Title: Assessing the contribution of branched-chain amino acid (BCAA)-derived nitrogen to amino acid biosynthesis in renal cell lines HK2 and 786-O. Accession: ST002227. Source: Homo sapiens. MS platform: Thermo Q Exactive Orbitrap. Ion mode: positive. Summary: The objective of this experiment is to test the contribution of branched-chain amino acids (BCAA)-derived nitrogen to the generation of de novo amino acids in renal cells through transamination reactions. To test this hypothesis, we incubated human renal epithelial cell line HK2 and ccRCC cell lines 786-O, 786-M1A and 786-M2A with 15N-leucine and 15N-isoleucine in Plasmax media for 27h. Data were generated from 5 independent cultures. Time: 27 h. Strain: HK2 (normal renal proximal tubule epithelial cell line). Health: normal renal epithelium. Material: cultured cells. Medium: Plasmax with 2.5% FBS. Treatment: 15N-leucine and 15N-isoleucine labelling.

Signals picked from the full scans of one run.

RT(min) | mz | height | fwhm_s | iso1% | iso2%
0.35 | 83.060 | 2.0e6 | 26 | - | -
0.93 | 83.060 | 2.0e6 | 23 | - | -
1.00 | 144.982 | 9.5e6 | 89 | - | -
1.00 | 146.980 | 4.1e6 | 88 | - | -
1.00 | 83.060 | 2.1e6 | 15 | - | -
1.32 | 234.076 | 4.3e6 | 6 | 8 | 4
1.36 | 492.322 | 3.0e6 | 6 | 31 | 5
1.36 | 339.288 | 1.4e6 | 8 | 24 | -
1.41 | 674.460 | 3.3e6 | 8 | 39 | -
1.41 | 748.524 | 2.4e6 | 9 | 52 | -
1.41 | 724.524 | 2.3e6 | 10 | 41 | 23
1.41 | 680.478 | 2.0e6 | 8 | 50 | -
1.43 | 536.164 | 3.3e6 | 9 | 47 | 31
1.43 | 716.520 | 2.1e6 | 12 | 46 | -
1.43 | 742.534 | 1.4e6 | 10 | 33 | -
1.45 | 391.283 | 1.4e8 | 10 | 26 | 4
1.45 | 149.023 | 1.7e7 | 12 | 9 | -
1.45 | 744.550 | 7.3e6 | 12 | 44 | -
1.45 | 744.587 | 4.1e6 | 12 | 46 | -
1.45 | 718.535 | 3.8e6 | 12 | 44 | -
1.45 | 413.265 | 3.4e6 | 10 | 28 | -
1.45 | 190.049 | 3.2e6 | 10 | 12 | -
1.45 | 494.346 | 1.8e6 | 12 | 40 | 29
1.45 | 392.184 | 1.8e6 | 10 | 27 | -
1.45 | 554.174 | 1.5e6 | 8 | 44 | 29
1.47 | 732.551 | 7.1e7 | 10 | 44 | 15
1.47 | 730.535 | 1.3e7 | 10 | 46 | -
1.47 | 746.565 | 9.3e6 | 12 | 50 | 14
1.47 | 746.602 | 4.9e6 | 12 | 45 | 10
1.47 | 279.158 | 4.4e6 | 14 | 19 | -
1.47 | 359.163 | 3.0e6 | 10 | 26 | -
1.47 | 389.111 | 1.6e6 | 9 | 30 | 15
1.47 | 81.393 | 1.5e6 | 9 | - | -
1.47 | 719.464 | 1.5e6 | 8 | 60 | -
1.47 | 438.341 | 1.4e6 | 9 | - | -
1.49 | 706.535 | 8.5e6 | 10 | 46 | 11
1.49 | 704.520 | 6.0e6 | 10 | 43 | -
1.49 | 718.571 | 2.8e6 | 12 | 38 | 17
1.49 | 350.289 | 1.9e6 | 10 | 24 | -
1.49 | 81.394 | 1.7e6 | 8 | - | -
1.49 | 394.315 | 1.5e6 | 10 | 23 | -
1.51 | 703.572 | 1.6e7 | 9 | 43 | 11
1.51 | 675.541 | 2.0e6 | 12 | 41 | -
1.51 | 701.555 | 1.9e6 | 10 | 39 | -
1.54 | 414.283 | 3.7e7 | 10 | 23 | 3
1.54 | 341.195 | 1.3e7 | 12 | 20 | 3
1.54 | 397.257 | 1.1e7 | 10 | 22 | 3
1.54 | 285.132 | 4.9e6 | 12 | 14 | -
1.54 | 267.122 | 3.7e6 | 10 | 16 | -
1.54 | 429.247 | 2.2e6 | 8 | 22 | -
1.54 | 430.278 | 1.7e6 | 10 | 27 | -
1.54 | 650.436 | 1.6e6 | 10 | 42 | -
1.56 | 419.239 | 6.2e6 | 19 | 25 | 4
1.56 | 345.184 | 3.5e6 | 19 | 24 | -
1.56 | 329.152 | 1.9e6 | 16 | 29 | -
1.56 | 606.368 | 1.9e6 | 10 | 54 | -
1.56 | 628.380 | 1.6e6 | 10 | 65 | -
1.56 | 446.273 | 1.5e6 | 9 | 22 | -
1.56 | 650.393 | 1.5e6 | 12 | 85 | -
1.56 | 413.252 | 1.5e6 | 9 | 33 | -
1.56 | 323.184 | 1.4e6 | 12 | - | -
1.58 | 183.077 | 3.5e6 | 9 | - | -
1.58 | 358.221 | 1.8e6 | 13 | 23 | -
1.58 | 163.075 | 1.7e6 | 9 | - | -
1.58 | 540.328 | 1.6e6 | 10 | 50 | -
1.58 | 239.127 | 1.4e6 | 8 | - | -
1.60 | 648.378 | 2.5e6 | 9 | 31 | -
1.60 | 562.341 | 1.8e6 | 10 | 45 | -
1.60 | 207.158 | 1.6e6 | 8 | - | -
1.60 | 584.354 | 1.6e6 | 12 | 68 | -
1.60 | 692.404 | 1.5e6 | 10 | 36 | -
1.60 | 564.357 | 1.4e6 | 8 | 28 | -
1.62 | 522.354 | 4.4e6 | 9 | 31 | -
1.62 | 560.326 | 3.1e6 | 9 | 28 | -
1.62 | 604.352 | 2.9e6 | 8 | 28 | -
1.62 | 434.338 | 2.6e6 | 10 | 26 | -
1.62 | 294.154 | 2.4e6 | 6 | 14 | -
1.62 | 277.127 | 1.5e6 | 8 | - | -
1.62 | 520.331 | 1.5e6 | 9 | 26 | -
1.62 | 284.169 | 1.4e6 | 8 | - | -
1.62 | 480.343 | 1.4e6 | 9 | 31 | -
1.64 | 496.338 | 4.3e6 | 9 | 28 | 6
1.64 | 516.300 | 3.3e6 | 8 | 21 | -
1.64 | 476.305 | 1.7e6 | 8 | 21 | -
1.66 | 190.089 | 8.8e6 | 6 | - | -
1.66 | 315.173 | 4.3e6 | 30 | 24 | -
1.66 | 472.274 | 3.3e6 | 8 | 22 | -
1.66 | 311.178 | 2.5e6 | 33 | - | -
1.66 | 432.279 | 2.3e6 | 8 | 19 | -
1.66 | 247.110 | 1.4e6 | 6 | - | -
1.66 | 371.325 | 1.4e6 | 8 | 23 | -
1.68 | 388.253 | 3.4e6 | 8 | 19 | -
1.68 | 428.248 | 2.6e6 | 8 | - | -
1.68 | 193.143 | 2.1e6 | 6 | - | -
1.71 | 344.227 | 5.2e6 | 6 | 14 | -
1.71 | 343.294 | 3.3e6 | 6 | 20 | -
1.71 | 384.222 | 2.3e6 | 6 | - | -
1.73 | 176.073 | 4.3e7 | 5 | 8 | 5
1.73 | 233.095 | 8.3e6 | 5 | 10 | -
1.73 | 239.148 | 7.1e6 | 6 | 12 | -
1.73 | 300.201 | 6.8e6 | 6 | 15 | -
1.73 | 314.180 | 3.3e6 | 8 | 16 | -
1.73 | 270.154 | 3.1e6 | 6 | - | -
1.73 | 283.174 | 2.7e6 | 6 | - | -
1.73 | 358.206 | 2.5e6 | 9 | 16 | -
1.73 | 402.232 | 1.9e6 | 9 | 20 | -
1.75 | 162.058 | 3.7e7 | 5 | 6 | 4
1.75 | 219.079 | 1.0e7 | 5 | 6 | -
1.75 | 195.122 | 4.2e6 | 6 | 9 | -
1.75 | 256.175 | 3.2e6 | 5 | 10 | -
1.75 | 213.073 | 2.7e6 | 6 | - | -
1.75 | 253.127 | 2.3e6 | 6 | - | -
1.75 | 145.031 | 1.9e6 | 5 | - | -
1.75 | 191.091 | 1.5e6 | 8 | - | -
1.75 | 209.101 | 1.5e6 | 6 | - | -
1.75 | 261.120 | 1.4e6 | 8 | - | -
1.77 | 185.096 | 3.8e7 | 8 | 10 | 1
1.77 | 110.065 | 2.5e7 | 8 | 7 | -
1.77 | 123.096 | 6.6e6 | 8 | 8 | -
1.77 | 205.063 | 2.1e6 | 6 | 10 | -
1.77 | 207.078 | 1.4e6 | 6 | - | -
1.77 | 184.090 | 1.4e6 | 6 | - | -
1.79 | 369.350 | 4.6e6 | 16 | 30 | 6
1.81 | 171.112 | 1.3e7 | 23 | 9 | -
1.81 | 190.107 | 9.3e6 | 18 | 8 | -
1.81 | 148.042 | 4.1e6 | 5 | 6 | 4
1.81 | 216.066 | 1.7e6 | 20 | 9 | -
1.81 | 246.169 | 1.4e6 | 9 | - | -
1.83 | 194.084 | 7.8e6 | 22 | 8 | -
1.86 | 220.117 | 6.0e7 | 10 | 9 | 1
1.86 | 242.099 | 1.3e7 | 9 | 9 | -
1.86 | 214.090 | 2.0e6 | 23 | - | -
1.92 | 212.094 | 4.4e7 | 23 | 7 | 1
1.92 | 232.153 | 2.3e7 | 9 | 11 | 1
1.92 | 104.070 | 1.1e7 | 24 | 4 | -
1.92 | 234.076 | 9.9e6 | 23 | 7 | 5
1.92 | 146.165 | 3.3e6 | 17 | 8 | -
1.92 | 141.113 | 2.5e6 | 22 | 7 | -
1.92 | 111.066 | 2.0e6 | 40 | - | -
1.92 | 139.017 | 1.4e6 | 16 | - | -
2.02 | 162.058 | 4.6e6 | 15 | - | -
2.05 | 114.091 | 1.4e7 | 29 | 7 | -
2.11 | 326.377 | 2.9e6 | 23 | 24 | 3
2.34 | 128.953 | 1.5e6 | 47 | - | -
2.57 | 233.914 | 1.9e6 | 19 | - | -
2.57 | 235.912 | 1.7e6 | 19 | 8 | 22
2.59 | 233.095 | 2.6e6 | 6 | 8 | -
2.61 | 162.058 | 3.5e7 | 6 | 6 | 5
2.61 | 219.079 | 1.4e7 | 6 | 7 | 3
2.61 | 239.138 | 1.3e7 | 6 | 13 | -
2.61 | 261.120 | 6.8e6 | 6 | 12 | -
2.61 | 123.055 | 6.8e6 | 4 | 8 | -
2.61 | 124.087 | 5.4e6 | 5 | 7 | 4
2.61 | 145.031 | 1.7e6 | 6 | - | -
2.63 | 185.096 | 6.0e7 | 6 | 10 | -
2.63 | 326.377 | 4.5e7 | 6 | 23 | 2
2.63 | 110.065 | 3.9e7 | 6 | 8 | -
2.63 | 148.042 | 1.2e7 | 6 | 6 | 5
2.63 | 123.096 | 1.0e7 | 6 | 10 | 3
2.63 | 205.063 | 7.1e6 | 5 | 8 | -
2.63 | 298.096 | 5.7e6 | 5 | 8 | 3
2.63 | 355.062 | 4.4e6 | 5 | 22 | -
2.63 | 101.071 | 3.3e6 | 7 | 4 | -
2.63 | 229.060 | 2.6e6 | 5 | 10 | -
2.63 | 184.090 | 2.4e6 | 6 | - | -
2.63 | 413.149 | 2.4e6 | 5 | - | -
2.63 | 207.078 | 1.8e6 | 6 | 10 | -
2.63 | 270.154 | 1.8e6 | 5 | - | -
2.63 | 158.153 | 1.8e6 | 6 | 10 | -
2.63 | 314.180 | 1.8e6 | 6 | 11 | 8
2.63 | 229.154 | 1.7e6 | 5 | - | -
2.63 | 253.127 | 1.5e6 | 5 | - | -
2.63 | 230.151 | 1.4e6 | 5 | - | -
2.65 | 332.330 | 1.0e7 | 14 | 25 | 4
2.65 | 146.027 | 4.7e6 | 6 | 6 | 5
2.65 | 271.074 | 3.5e6 | 6 | 12 | 5
2.65 | 209.101 | 2.4e6 | 6 | 7 | -
2.65 | 167.092 | 1.4e6 | 6 | - | -
2.67 | 118.086 | 7.6e6 | 9 | 6 | -
2.67 | 246.169 | 4.3e6 | 6 | 14 | -
2.67 | 83.060 | 2.3e6 | 90 | - | -
2.69 | 234.076 | 3.0e6 | 40 | 7 | 5
2.78 | 104.070 | 4.4e6 | 45 | 5 | -
2.78 | 111.066 | 1.5e6 | 19 | - | -
2.80 | 83.060 | 2.1e6 | 8 | - | -
2.82 | 304.299 | 1.7e7 | 22 | 22 | 2
2.87 | 191.048 | 1.9e6 | 17 | 6 | -
2.89 | 220.117 | 1.1e8 | 17 | 10 | 1
2.89 | 232.153 | 8.3e7 | 12 | 12 | 1
2.89 | 242.099 | 2.3e7 | 17 | 11 | 1
2.89 | 202.107 | 1.9e6 | 17 | 10 | -
2.89 | 134.027 | 1.6e6 | 17 | 5 | -
2.95 | 114.091 | 2.6e6 | 26 | - | -
2.95 | 83.060 | 2.0e6 | 12 | - | -
2.98 | 171.112 | 5.3e6 | 31 | - | -
2.98 | 305.123 | 1.7e6 | 17 | 13 | -
3.06 | 245.094 | 1.8e6 | 17 | 12 | 5
3.06 | 101.071 | 1.4e6 | 8 | - | -
3.13 | 268.103 | 2.2e6 | 12 | 10 | -
3.25 | 83.060 | 2.1e6 | 22 | - | -
